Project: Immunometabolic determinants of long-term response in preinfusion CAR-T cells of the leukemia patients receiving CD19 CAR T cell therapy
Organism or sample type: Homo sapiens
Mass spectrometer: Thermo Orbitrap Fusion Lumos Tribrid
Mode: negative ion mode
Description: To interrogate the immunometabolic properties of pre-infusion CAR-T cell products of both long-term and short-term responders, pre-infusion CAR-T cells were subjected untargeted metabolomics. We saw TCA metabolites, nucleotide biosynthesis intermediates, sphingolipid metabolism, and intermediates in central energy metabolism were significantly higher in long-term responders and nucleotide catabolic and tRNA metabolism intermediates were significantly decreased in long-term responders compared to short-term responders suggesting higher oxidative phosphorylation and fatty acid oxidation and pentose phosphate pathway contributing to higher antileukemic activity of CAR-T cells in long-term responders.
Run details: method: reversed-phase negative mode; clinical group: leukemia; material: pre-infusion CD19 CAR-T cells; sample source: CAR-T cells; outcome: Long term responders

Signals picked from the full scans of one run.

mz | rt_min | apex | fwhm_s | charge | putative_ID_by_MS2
102.0276 | 2.70 | 5.2e5 | 5 | 1 |
296.0075 | 2.71 | 3.8e6 | 5 | - |
265.0780 | 2.71 | 3.2e6 | 6 | 1 |
297.0149 | 2.71 | 9.7e5 | 6 | 1 |
220.9693 | 2.71 | 8.3e5 | 9 | 1 |
281.8859 | 2.72 | 1.2e6 | 8 | - |
283.8829 | 2.72 | 1.1e6 | 8 | 1 |
120.0385 | 2.72 | 1.0e6 | 5 | - |
245.9092 | 2.72 | 9.8e5 | 9 | 1 |
440.0413 | 2.72 | 5.2e5 | 6 | 1 |
265.9668 | 2.75 | 9.2e5 | 11 | - |
117.0194 | 2.77 | 5.0e5 | 5 | 1 |
235.9262 | 2.85 | 2.1e6 | 72 | - |
225.8974 | 2.86 | 4.8e5 | 27 | - |
207.9307 | 2.89 | 8.3e5 | 72 | 1 |
215.8685 | 2.89 | 5.6e5 | 25 | - |
205.8390 | 2.89 | 4.7e5 | 23 | - |
207.8363 | 2.89 | 4.7e5 | 24 | - |
112.9858 | 3.02 | 4.8e5 | 18 | - | C2F3O2-
145.9310 | 3.08 | 5.7e5 | 72 | 1 |
330.9999 | 3.21 | 1.1e6 | 7 | 1 |
310.9424 | 3.21 | 4.8e5 | 6 | 1 |
426.0736 | 3.21 | 4.3e5 | 5 | 1 |
186.0774 | 3.21 | 1.8e7 | 7 | 1 | C8H12NO4-
254.0648 | 3.21 | 7.3e5 | 7 | 1 | C9H13NNaO6-
286.0023 | 3.21 | 5.3e5 | 7 | 1 |
611.1451 | 3.49 | 1.7e6 | 10 | 1 |
112.9858 | 3.69 | 5.2e5 | 87 | - | C2F3O2-
190.9288 | 3.87 | 6.3e5 | 73 | 1 |
586.0964 | 3.96 | 4.1e5 | 2 | 1 | C17H26N5O14P2-
267.0737 | 3.96 | 5.6e6 | 2 | 1 |
378.0981 | 3.98 | 6.9e5 | 4 | 1 |
431.0824 | 4.19 | 5.1e5 | 3 | 1 |
716.2348 | 4.19 | 4.8e5 | 3 | 1 |
165.0754 | 4.20 | 1.2e6 | 3 | 1 |
181.0704 | 4.20 | 6.5e5 | 3 | 1 |
134.0474 | 4.32 | 1.7e6 | 226 | - | Adenine, C5H5N5 [M-H]-
235.9263 | 4.39 | 5.0e5 | 15 | 1 |
151.0705 | 4.50 | 1.0e8 | 3 | 1 |
150.0682 | 4.50 | 4.4e6 | 3 | - |
106.0776 | 4.50 | 3.3e6 | 3 | - |
356.0604 | 4.50 | 1.4e6 | 4 | - |
167.0658 | 4.50 | 4.3e5 | 3 | - |
173.0528 | 4.51 | 2.2e6 | 5 | - |
250.9956 | 4.51 | 5.0e5 | 5 | 1 |
357.0681 | 4.51 | 4.9e5 | 4 | - |
206.1009 | 4.58 | 8.3e5 | 4 | 1 |
166.1327 | 4.71 | 6.7e5 | 3 | 1 |
235.9263 | 4.89 | 1.1e6 | 11 | 1 |
112.9858 | 4.91 | 5.6e5 | 27 | - | C2F3O2-
173.0822 | 5.42 | 4.2e5 | 4 | 1 | C8H13O4-
193.0704 | 5.49 | 5.1e5 | 3 | 1 |
207.0849 | 5.60 | 2.8e6 | 3 | 1 |
245.0933 | 5.67 | 1.3e6 | 3 | 1 | N-Acetyltryptophan, C13H14N2O3 [M-H]-
187.0979 | 5.89 | 5.8e5 | 3 | 1 | C9H15O4-
182.9888 | 5.93 | 9.3e5 | 41 | - | C3HF6O2-
134.0474 | 6.13 | 1.4e6 | 78 | 1 | Adenine, C5H5N5 [M-H]-
202.0643 | 6.29 | 5.8e5 | 3 | - |
201.1152 | 6.33 | 6.7e5 | 3 | - |
112.9858 | 6.34 | 9.7e5 | 43 | - | C2F3O2-
138.0199 | 6.34 | 8.8e5 | 11 | - |
202.0899 | 6.39 | 5.5e5 | 5 | - |
202.0644 | 6.40 | 6.9e5 | 7 | - |
112.9858 | 6.42 | 8.9e5 | 6 | 1 |
116.9287 | 6.42 | 7.2e5 | 32 | - |
235.9263 | 6.42 | 6.7e5 | 14 | 1 |
202.0931 | 6.51 | 4.4e5 | 4 | - |
112.9858 | 6.58 | 7.4e5 | 17 | - | C2F3O2-
291.0077 | 6.69 | 4.4e5 | 17 | 1 |
215.1289 | 6.73 | 7.5e5 | 3 | 1 | C11H19O4-
228.9909 | 6.73 | 4.4e5 | 11 | - |
202.0900 | 6.78 | 7.1e5 | 4 | - |
202.0644 | 6.78 | 7.0e5 | 4 | - |
202.0612 | 6.78 | 4.2e5 | 2 | - |
112.9858 | 6.87 | 5.2e5 | 9 | - | C2F3O2-
202.0609 | 7.12 | 4.2e5 | 4 | - |
112.9858 | 7.17 | 6.1e5 | 6 | - | C2F3O2-
264.9918 | 7.18 | 8.6e5 | 5 | 1 |
202.0900 | 7.18 | 7.9e5 | 3 | - |
202.0643 | 7.19 | 9.1e5 | 4 | - |
202.0895 | 7.21 | 4.4e5 | 3 | - |
296.9981 | 7.25 | 5.8e5 | 4 | 1 |
202.0898 | 7.30 | 1.1e6 | 4 | - |
278.9881 | 7.34 | 5.0e5 | 4 | - |
297.1533 | 7.34 | 4.5e5 | 19 | 1 | C16H25O3S-
240.9909 | 7.45 | 8.5e5 | 4 | - |
202.0611 | 7.45 | 5.8e5 | 11 | - |
243.1605 | 7.45 | 4.2e5 | 3 | 1 | C13H23O4-
193.0876 | 7.46 | 9.0e5 | 3 | 1 |
256.9858 | 7.50 | 9.3e5 | 4 | 1 |
253.0470 | 7.54 | 6.1e5 | 3 | 1 |
356.9994 | 7.58 | 4.6e5 | 36 | 1 |
320.9984 | 7.58 | 4.5e5 | 24 | 1 |
134.0475 | 7.61 | 1.2e6 | 18 | - | Adenine, C5H5N5 [M-H]-
112.9858 | 7.63 | 7.6e5 | 27 | - |
202.0900 | 7.66 | 2.1e6 | 6 | - |
201.6845 | 7.66 | 5.8e5 | 2 | - |
314.9890 | 7.66 | 4.4e5 | 5 | - |
112.9858 | 7.67 | 8.9e5 | 4 | - |
274.9765 | 7.68 | 7.7e5 | 3 | - |
134.0475 | 7.70 | 1.1e6 | 6 | - | Adenine, C5H5N5 [M-H]-
202.0612 | 7.71 | 8.6e5 | 13 | - |
300.9921 | 7.71 | 4.3e5 | 38 | - |
341.0046 | 7.72 | 4.5e5 | 64 | - |
202.0580 | 7.75 | 8.1e5 | 5 | - |
305.0036 | 7.75 | 4.2e5 | 33 | - |
112.9858 | 7.77 | 8.1e5 | 3 | - |
293.1764 | 7.77 | 7.4e5 | 3 | 1 |
202.0550 | 7.81 | 8.9e5 | 6 | - |
151.0711 | 7.81 | 4.2e5 | 91 | - |
201.6830 | 7.83 | 4.8e5 | 3 | - |
373.0111 | 7.84 | 5.3e5 | 51 | - |
374.2456 | 7.86 | 7.4e5 | 3 | 1 |
264.9910 | 7.87 | 4.4e5 | 27 | - |
298.9435 | 7.96 | 4.9e6 | 5 | 1 |
202.0879 | 7.96 | 9.8e5 | 9 | - |
239.1293 | 8.02 | 1.0e6 | 4 | 1 | C13H19O4-
195.1400 | 8.02 | 7.7e5 | 3 | 1 |
202.0644 | 8.04 | 2.2e6 | 4 | - |
202.0612 | 8.04 | 7.6e5 | 5 | - |
202.0472 | 8.04 | 4.4e5 | 7 | - |
202.0575 | 8.05 | 7.5e5 | 3 | - |
202.0899 | 8.08 | 2.1e6 | 8 | - |
202.0570 | 8.12 | 5.4e5 | 5 | - |
194.0830 | 8.14 | 5.0e5 | 3 | - | C10H12NO3-
202.0900 | 8.18 | 2.3e6 | 3 | - |
202.0994 | 8.18 | 6.0e5 | 5 | - |
391.0019 | 8.18 | 5.3e5 | 45 | - |
405.0174 | 8.18 | 4.7e5 | 52 | - |
437.0238 | 8.18 | 4.6e5 | 48 | - |
202.0580 | 8.25 | 1.6e6 | 2 | - |
202.4732 | 8.25 | 7.3e5 | 6 | - |
202.0402 | 8.27 | 4.2e5 | 6 | - |
202.0535 | 8.36 | 4.5e5 | 7 | - |
202.4747 | 8.42 | 7.6e5 | 9 | - |
202.0900 | 8.43 | 4.4e6 | 2 | - |
202.0877 | 8.43 | 3.0e6 | 6 | - |
202.0931 | 8.43 | 2.5e6 | 3 | - |
202.0962 | 8.43 | 1.3e6 | 16 | - |
202.0995 | 8.43 | 1.2e6 | 3 | - |
201.3520 | 8.43 | 5.4e5 | 2 | - |
202.8095 | 8.43 | 5.2e5 | 2 | - |
423.0082 | 8.43 | 4.9e5 | 53 | - |
202.0546 | 8.44 | 5.6e5 | 5 | - |
435.0081 | 8.44 | 4.1e5 | 48 | - |
202.0573 | 8.48 | 9.8e5 | 9 | - |
455.0147 | 8.49 | 5.0e5 | 57 | 1 |
112.9858 | 8.50 | 1.4e6 | 44 | - |
291.1608 | 8.50 | 5.0e5 | 3 | - | C17H23O4-
201.6864 | 8.51 | 5.8e5 | 5 | - |
747.5679 | 8.54 | 1.9e6 | 36 | 1 |
202.4722 | 8.54 | 6.0e5 | 6 | - |
201.6834 | 8.58 | 8.1e5 | 6 | - |
202.1055 | 8.58 | 4.8e5 | 13 | - |
202.4763 | 8.62 | 4.7e5 | 6 | - |
202.1025 | 8.65 | 5.4e5 | 6 | - |
202.0501 | 8.65 | 4.8e5 | 4 | - |
112.9858 | 8.66 | 1.4e6 | 9 | - |
239.0677 | 8.69 | 1.8e7 | 3 | 1 | C10H11N2O5-
202.0645 | 8.69 | 2.3e6 | 6 | - |
826.5626 | 8.75 | 4.3e5 | 37 | - |
112.9858 | 8.78 | 1.5e6 | 6 | - |
202.0569 | 8.78 | 1.0e6 | 8 | - |
687.5460 | 8.78 | 4.7e5 | 31 | - |
233.1550 | 8.81 | 4.9e5 | 4 | 1 |
201.6867 | 8.82 | 4.3e5 | 7 | - |
202.0644 | 8.86 | 1.9e6 | 4 | - |
201.6837 | 8.91 | 4.9e5 | 5 | - |
202.0899 | 8.91 | 2.2e6 | 4 | - |
202.0612 | 8.93 | 9.0e5 | 3 | - |
311.1693 | 8.95 | 1.1e6 | 55 | 1 | C17H27O3S-
202.0448 | 8.97 | 4.1e5 | 3 | - |
202.0899 | 9.02 | 2.0e6 | 6 | - |
201.6864 | 9.02 | 4.2e5 | 8 | - |
112.9858 | 9.06 | 1.8e6 | 18 | - |
202.0574 | 9.07 | 1.0e6 | 3 | - |
202.0644 | 9.09 | 1.8e6 | 11 | - |
202.0900 | 9.10 | 2.0e6 | 5 | - |
202.4744 | 9.10 | 4.1e5 | 6 | - |
202.0579 | 9.15 | 4.4e5 | 3 | - |
115.9210 | 9.18 | 1.1e6 | 26 | - |
250.1452 | 9.22 | 2.1e6 | 3 | 1 |
202.0963 | 9.28 | 6.6e5 | 3 | - |
202.4729 | 9.28 | 4.8e5 | 3 | - |
202.0582 | 9.29 | 5.8e5 | 5 | - |
202.0556 | 9.34 | 4.9e5 | 2 | - |
202.0582 | 9.39 | 5.0e5 | 6 | - |
132.9237 | 9.52 | 7.9e5 | 30 | - |
100.9338 | 9.56 | 1.3e6 | 30 | - |
117.9289 | 9.56 | 5.7e5 | 61 | - |
144.9238 | 9.58 | 1.8e6 | 31 | - |
182.9890 | 9.61 | 4.1e6 | 112 | - | C3HF6O2-
112.9858 | 9.61 | 2.1e6 | 90 | 1 | C2F3O2-
132.9237 | 9.61 | 9.9e5 | 8 | - |
228.9943 | 9.61 | 8.0e5 | 109 | 1 | C4H3F6O4-
115.9209 | 9.62 | 1.9e6 | 24 | - |
202.0579 | 9.70 | 7.4e5 | 3 | - |
202.0900 | 9.72 | 7.9e5 | 3 | - |
202.0900 | 9.89 | 1.4e6 | 3 | - |
132.9237 | 9.94 | 1.1e6 | 20 | - |
100.9338 | 10.06 | 1.9e6 | 30 | - |
202.0931 | 10.06 | 1.5e6 | 3 | - |
202.0580 | 10.06 | 1.2e6 | 3 | - |
202.0963 | 10.06 | 8.3e5 | 3 | - |
202.1026 | 10.06 | 5.0e5 | 2 | - |
202.0995 | 10.08 | 6.1e5 | 3 | - |
202.4749 | 10.08 | 4.8e5 | 3 | - |
311.1692 | 10.10 | 1.2e6 | 17 | - |
134.8949 | 10.10 | 9.1e5 | 5 | - |
132.9237 | 10.16 | 1.4e6 | 11 | - |
202.0577 | 10.18 | 6.0e5 | 6 | - |
593.4105 | 10.19 | 2.0e6 | 4 | 1 |
134.8949 | 10.21 | 2.1e6 | 6 | - |
136.8920 | 10.21 | 6.9e5 | 5 | - |
116.9287 | 10.22 | 5.7e6 | 123 | - |
144.9237 | 10.22 | 3.8e6 | 59 | - |
100.9338 | 10.22 | 2.8e6 | 31 | - |
132.9237 | 10.22 | 1.9e6 | 7 | - |
117.9288 | 10.22 | 6.8e5 | 74 | 1 |
145.9239 | 10.22 | 4.3e5 | 24 | 1 |
115.9209 | 10.23 | 3.5e6 | 62 | - |
202.0901 | 10.26 | 2.3e6 | 3 | - |
202.0644 | 10.26 | 1.9e6 | 11 | - |
202.4735 | 10.26 | 5.1e5 | 4 | - |
202.0899 | 10.35 | 9.2e5 | 3 | - |
202.0890 | 10.51 | 7.4e5 | 6 | - |
132.9237 | 10.52 | 1.5e6 | 14 | - |
202.0931 | 10.54 | 1.2e6 | 6 | - |
202.0610 | 10.55 | 1.1e6 | 4 | - |
202.0548 | 10.55 | 4.1e5 | 9 | - |
593.4105 | 10.55 | 2.3e6 | 9 | 1 |
134.8949 | 10.56 | 1.3e6 | 8 | - |
132.9237 | 10.57 | 1.9e6 | 7 | - |
202.0644 | 10.60 | 2.9e6 | 2 | - |
202.4742 | 10.60 | 5.2e5 | 7 | - |
202.0962 | 10.61 | 8.4e5 | 2 | - |
132.9237 | 10.66 | 1.5e6 | 16 | - |
202.0612 | 10.66 | 9.8e5 | 3 | - |
202.0993 | 10.66 | 7.1e5 | 3 | - |
202.0551 | 10.66 | 4.6e5 | 2 | - |
112.9858 | 10.69 | 1.6e6 | 7 | - |
202.0900 | 10.71 | 2.4e6 | 3 | - |
202.0962 | 10.71 | 9.1e5 | 3 | - |
202.0581 | 10.71 | 8.0e5 | 3 | - |
202.4725 | 10.71 | 4.5e5 | 3 | - |
201.6825 | 10.71 | 4.1e5 | 3 | - |
112.9858 | 10.72 | 2.5e6 | 32 | - |
311.1691 | 10.75 | 2.1e6 | 2 | - |
325.1848 | 10.75 | 4.5e5 | 2 | - | C18H29O3S-
202.0644 | 10.90 | 1.7e6 | 6 | - |
202.0900 | 10.90 | 1.6e6 | 7 | - |
134.8950 | 10.90 | 1.1e6 | 3 | - |
202.0579 | 10.90 | 8.1e5 | 3 | - |
202.0931 | 10.91 | 1.0e6 | 7 | - |
202.0962 | 10.91 | 6.1e5 | 4 | - |
132.9237 | 10.98 | 9.9e5 | 19 | - |
144.9237 | 11.00 | 1.9e6 | 9 | - |
202.0581 | 11.05 | 5.4e5 | 7 | - |
325.1849 | 11.21 | 2.0e6 | 2 | 1 | C18H29O3S-
202.0889 | 11.21 | 9.7e5 | 7 | - |
311.1693 | 11.21 | 9.4e5 | 2 | 1 |
248.9736 | 11.21 | 8.4e5 | 25 | - |
248.9609 | 11.23 | 4.7e5 | 2 | - |
201.6856 | 11.23 | 4.1e5 | 8 | - |
202.0612 | 11.24 | 1.3e6 | 4 | - |
202.0992 | 11.24 | 6.0e5 | 3 | - |
202.0900 | 11.34 | 2.0e6 | 8 | - |
202.4756 | 11.34 | 4.7e5 | 4 | - |
112.9858 | 11.36 | 1.4e6 | 4 | - |
202.0578 | 11.41 | 6.6e5 | 3 | - |
594.4129 | 11.49 | 9.8e5 | 37 | - |
202.0580 | 11.49 | 6.1e5 | 7 | - |
112.9858 | 11.50 | 1.6e6 | 7 | - |
202.0900 | 11.52 | 2.7e6 | 3 | - |
144.9238 | 11.60 | 2.7e6 | 41 | - |
132.9237 | 11.62 | 1.4e6 | 9 | - |
115.9209 | 11.67 | 2.8e6 | 18 | - |
202.0644 | 11.73 | 2.7e6 | 5 | - |
593.4106 | 11.73 | 2.2e6 | 37 | - |
202.0878 | 11.79 | 3.4e6 | 9 | - |
202.4763 | 11.79 | 7.1e5 | 9 | - |
202.1055 | 11.79 | 6.1e5 | 7 | - |
218.9887 | 11.79 | 5.7e5 | 12 | - |
373.0116 | 11.79 | 4.4e5 | 13 | - |
250.9954 | 11.79 | 4.2e5 | 13 | - |
170.9878 | 11.79 | 4.1e5 | 16 | - |
268.9859 | 11.80 | 5.0e5 | 12 | - |
259.0015 | 11.80 | 4.9e5 | 15 | - |
146.9663 | 11.81 | 4.1e6 | 12 | - |
356.9998 | 11.81 | 4.9e5 | 12 | - |
202.0931 | 11.82 | 4.1e6 | 9 | - |
325.1849 | 11.82 | 3.8e6 | 6 | 1 |
202.0963 | 11.82 | 1.9e6 | 10 | - |
202.4726 | 11.82 | 1.4e6 | 5 | 3 |
202.0578 | 11.82 | 1.4e6 | 5 | - |
201.6835 | 11.82 | 1.3e6 | 8 | - |
202.0993 | 11.82 | 1.1e6 | 11 | - |
341.0052 | 11.82 | 5.2e5 | 14 | - |
418.9974 | 11.82 | 5.1e5 | 13 | - |
368.9998 | 11.82 | 5.1e5 | 12 | - |
417.0008 | 11.82 | 4.4e5 | 12 | - |
441.0000 | 11.82 | 4.3e5 | 13 | - |
401.0062 | 11.82 | 4.1e5 | 12 | - |
202.0900 | 11.83 | 5.3e6 | 9 | - |
144.9237 | 11.83 | 1.4e6 | 13 | - |
226.9952 | 11.83 | 8.3e5 | 13 | - | C5H2F7O2-
180.0342 | 11.83 | 6.3e5 | 9 | - | C5H10NO4S-
358.9964 | 11.83 | 5.4e5 | 13 | - |
308.9989 | 11.83 | 5.2e5 | 14 | - |
291.0080 | 11.83 | 4.9e5 | 13 | - |
201.3519 | 11.83 | 4.7e5 | 8 | - |
326.9903 | 11.83 | 4.2e5 | 12 | - |
348.9934 | 11.83 | 4.2e5 | 11 | - |
423.0089 | 11.83 | 4.1e5 | 14 | - |
130.9928 | 11.84 | 1.3e6 | 10 | - |
144.9921 | 11.84 | 1.2e6 | 12 | - |
194.9894 | 11.84 | 9.7e5 | 10 | - |
202.1026 | 11.84 | 8.5e5 | 7 | - |
276.9927 | 11.84 | 5.3e5 | 12 | - |
176.9983 | 11.84 | 4.8e5 | 14 | - | C4H2F5O2-
265.1484 | 11.85 | 1.7e6 | 3 | - |
180.9899 | 11.85 | 6.1e5 | 11 | - |
391.0027 | 11.85 | 5.1e5 | 12 | - |
192.9901 | 11.85 | 4.4e5 | 12 | - |
112.9858 | 11.86 | 7.8e6 | 13 | 1 | C2F3O2-
244.9858 | 11.86 | 4.8e5 | 8 | - |
162.9828 | 11.88 | 5.5e5 | 11 | - |
202.0644 | 11.89 | 3.1e6 | 4 | - |
129.9760 | 11.89 | 7.9e5 | 7 | - |
134.8949 | 11.89 | 4.3e5 | 13 | - |
339.2004 | 11.90 | 1.5e6 | 5 | 1 |
465.3050 | 11.90 | 1.2e6 | 7 | 1 |
202.0580 | 11.90 | 1.1e6 | 5 | - |
311.1691 | 11.90 | 8.4e5 | 10 | 1 |
297.1533 | 11.91 | 1.9e6 | 3 | 1 | C16H25O3S-
248.0803 | 11.91 | 8.8e5 | 6 | 2 |
197.9642 | 11.91 | 4.5e5 | 7 | - |
248.9607 | 11.94 | 1.3e6 | 5 | - |
180.9734 | 11.94 | 4.3e5 | 5 | - |
116.9286 | 11.95 | 3.0e6 | 14 | - |
115.9209 | 11.95 | 1.6e6 | 14 | - |
316.9482 | 11.95 | 1.0e6 | 5 | 1 |
384.9359 | 11.95 | 7.7e5 | 4 | 1 |
452.9235 | 11.95 | 6.2e5 | 3 | - |
520.9107 | 11.95 | 4.8e5 | 4 | - |
134.0475 | 11.95 | 4.8e5 | 25 | - | C5H5N5 [M-H]-
158.9788 | 12.04 | 1.7e6 | 4 | 1 |
129.9365 | 12.04 | 6.8e5 | 5 | 1 |
192.9292 | 12.05 | 9.8e5 | 5 | 1 |
322.8871 | 12.05 | 9.4e5 | 3 | - |
173.9264 | 12.05 | 8.5e5 | 4 | - |
146.9236 | 12.05 | 8.3e5 | 5 | 1 |
288.9368 | 12.05 | 7.0e5 | 2 | 1 |
340.8598 | 12.05 | 4.3e5 | 4 | - |
242.9436 | 12.05 | 4.2e5 | 5 | - |
174.9563 | 12.06 | 8.1e6 | 4 | 1 |
304.9143 | 12.06 | 1.3e6 | 3 | 1 |
747.5670 | 12.06 | 9.2e5 | 6 | 1 |
202.0900 | 12.06 | 9.1e5 | 4 | - |
146.9614 | 12.06 | 9.0e5 | 4 | - |
826.5615 | 12.06 | 4.6e5 | 8 | 1 |
231.9318 | 12.09 | 4.7e5 | 15 | 1 |
160.8425 | 12.38 | 5.7e5 | 5 | 1 |
197.8091 | 12.39 | 4.9e6 | 5 | 1 |
195.8120 | 12.39 | 4.0e6 | 5 | 1 |
205.8393 | 12.39 | 1.2e6 | 6 | 1 |
146.9662 | 12.43 | 5.8e5 | 11 | - |
243.8995 | 12.44 | 6.0e5 | 4 | - |
235.9261 | 12.72 | 1.1e6 | 9 | - |
190.9287 | 12.72 | 4.8e5 | 11 | - |
207.9307 | 12.72 | 4.7e5 | 10 | - |
134.0473 | 13.11 | 1.8e6 | 162 | 1 | Adenine, C5H5N5 [M-H]-
207.9307 | 13.68 | 5.6e5 | 108 | 1 |
235.9261 | 13.74 | 1.4e6 | 108 | - |
116.9286 | 13.82 | 5.4e5 | 108 | - |
174.9562 | 14.21 | 4.2e5 | 108 | - |
190.9287 | 14.66 | 7.4e5 | 96 | - |
146.9388 | 14.82 | 5.0e5 | 96 | - |
